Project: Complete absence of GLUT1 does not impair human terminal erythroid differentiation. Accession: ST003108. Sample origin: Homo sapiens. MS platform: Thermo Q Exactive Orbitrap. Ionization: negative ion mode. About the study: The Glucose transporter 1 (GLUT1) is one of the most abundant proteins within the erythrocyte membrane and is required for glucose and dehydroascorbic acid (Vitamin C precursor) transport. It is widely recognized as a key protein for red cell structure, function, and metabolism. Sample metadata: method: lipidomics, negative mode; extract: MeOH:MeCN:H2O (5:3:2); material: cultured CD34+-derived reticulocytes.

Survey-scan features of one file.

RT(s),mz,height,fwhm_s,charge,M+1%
151,389.270,3.1e4,4,-,-
151,752.436,3.0e4,3,-,-
151,604.362,2.4e4,5,-,-
151,210.949,2.2e4,10,-,-
151,504.310,2.1e4,3,-,-
151,143.990,2.0e4,59,-,-
151,228.979,1.6e4,11,-,-
152,592.362,5.2e4,3,-,-
152,173.881,4.3e4,38,-,-
152,725.256,4.0e4,2,-,-
152,678.399,3.8e4,5,-,-
152,466.294,3.2e4,2,-,-
152,332.174,2.7e4,5,-,-
152,690.400,2.0e4,3,-,-
152,425.327,1.8e4,8,-,-
152,165.836,1.7e4,5,-,-
152,201.858,1.7e4,30,-,-
152,242.005,1.4e4,3,-,-
152,160.978,1.2e4,4,-,-
152,708.446,1.8e5,3,1,43
152,325.079,1.2e5,3,-,-
152,795.462,1.0e5,2,1,57
152,594.378,7.1e4,3,1,30
152,537.359,6.5e4,2,-,-
152,719.513,3.1e4,2,-,-
152,665.356,2.6e4,4,-,-
152,170.832,2.5e4,36,-,-
152,195.855,1.7e4,5,-,-
152,221.081,1.7e4,16,-,-
152,722.461,1.5e4,3,-,-
152,486.380,1.8e5,3,1,28
152,477.265,1.7e5,3,1,31
152,669.401,1.7e5,2,1,43
152,432.308,9.5e4,3,-,-
152,552.367,7.7e4,3,1,43
152,732.397,6.9e4,2,1,64
152,361.263,6.7e4,3,-,-
152,371.291,6.0e4,3,-,-
152,429.333,4.5e4,3,-,-
152,369.312,4.4e4,2,-,-
